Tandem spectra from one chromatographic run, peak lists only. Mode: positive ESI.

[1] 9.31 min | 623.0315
(269.936) 4
(287.947) 5
(289.943) 7
(331.954) 12
(351.961) 9
(353.954) 4
(393.970) 24
(413.976) 14
(415.972) 16
(455.988) 22
(457.984) 7
(475.994) 23
(477.990) 42
(540.006) 100
(541.008) 10
(558.017) 34
(559.019) 5
(623.032) 98

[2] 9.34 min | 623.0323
(287.947) 5
(289.943) 7
(331.952) 10
(351.959) 9
(393.971) 22
(395.967) 5
(413.975) 15
(415.971) 11
(455.987) 20
(457.982) 6
(475.992) 21
(477.988) 38
(478.990) 5
(540.004) 100
(541.006) 11
(558.015) 35
(559.017) 5
(623.029) 94

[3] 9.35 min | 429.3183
(109.042) 3
(132.097) 3
(137.068) 3
(137.101) 3
(139.109) 4
(155.020) 7
(171.013) 18
(182.122) 5
(193.134) 3
(260.100) 3
(263.177) 3
(267.171) 3
(274.029) 3
(294.213) 3
(311.309) 3
(385.164) 3
(387.192) 7
(429.317) 100

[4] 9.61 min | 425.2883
(97.060) 3
(122.034) 3
(123.040) 3
(137.094) 3
(149.031) 4
(157.065) 3
(168.108) 3
(170.149) 4
(171.013) 10
(212.086) 3
(277.005) 3
(277.152) 4
(282.079) 3
(324.327) 15
(367.235) 3
(379.217) 3
(382.270) 3
(425.286) 100

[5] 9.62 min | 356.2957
(96.015) 41
(97.050) 69
(101.044) 36
(107.089) 55
(111.115) 46
(119.054) 100
(132.066) 36
(133.071) 47
(147.077) 69
(147.119) 38
(149.062) 60
(165.020) 39
(183.106) 36
(193.134) 63
(234.120) 41
(235.068) 38
(237.134) 44
(308.133) 38

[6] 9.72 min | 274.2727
(99.027) 7
(106.090) 10
(113.112) 7
(117.072) 7
(124.089) 10
(135.072) 5
(149.094) 6
(150.073) 7
(150.100) 6
(177.084) 5
(184.129) 10
(208.945) 6
(212.133) 7
(229.119) 6
(230.140) 16
(254.283) 11
(256.261) 17
(274.275) 100

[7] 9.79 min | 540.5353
(102.091) 6
(139.109) 5
(185.062) 6
(256.264) 100
(257.264) 12
(274.275) 12
(281.289) 11
(282.278) 51
(283.265) 29
(284.292) 25
(299.303) 10
(301.068) 6
(311.297) 61
(312.300) 9
(313.305) 6
(327.207) 6
(538.529) 5
(540.537) 57

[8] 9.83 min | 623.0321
(287.949) 5
(289.944) 7
(331.954) 11
(351.960) 9
(353.958) 5
(393.970) 25
(395.967) 4
(413.977) 17
(415.974) 15
(455.987) 22
(457.984) 7
(475.994) 23
(477.990) 40
(478.986) 5
(540.006) 100
(541.008) 12
(558.016) 37
(623.033) 95

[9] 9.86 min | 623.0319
(287.948) 5
(289.945) 7
(329.960) 5
(331.954) 13
(351.959) 8
(353.955) 5
(393.971) 25
(395.965) 5
(413.979) 15
(415.972) 14
(455.988) 19
(457.983) 7
(475.995) 25
(477.990) 37
(540.006) 100
(541.009) 11
(558.017) 33
(623.033) 92

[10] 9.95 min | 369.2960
(95.082) 8
(135.116) 6
(147.112) 9
(213.111) 6
(238.037) 6
(243.128) 5
(252.949) 9
(270.179) 6
(285.005) 6
(324.148) 6
(324.225) 6
(369.299) 100

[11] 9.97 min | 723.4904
(383.139) 2
(439.197) 9
(440.210) 3
(495.264) 53
(496.268) 22
(497.269) 3
(551.325) 59
(552.334) 19
(553.328) 5
(607.388) 34
(608.396) 18
(609.399) 3
(663.453) 16
(664.458) 6
(665.460) 3
(685.433) 100
(686.437) 22
(721.504) 6

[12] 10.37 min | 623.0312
(269.939) 5
(287.949) 4
(289.944) 7
(291.938) 5
(331.954) 13
(351.962) 8
(393.972) 23
(395.967) 5
(413.978) 12
(415.973) 13
(455.988) 22
(457.983) 6
(475.995) 24
(477.991) 42
(540.007) 100
(541.010) 12
(558.018) 33
(623.033) 93

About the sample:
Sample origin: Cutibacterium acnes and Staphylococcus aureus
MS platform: maXis
Strain: KPA171202 and JE2
Material: culture supernatant
Time: day 7
Treatment: coculture
Extract: methanol-water (4:1)
Medium: BHI broth, anaerobic
Title: C.acnes and S.aureus BHI coculture
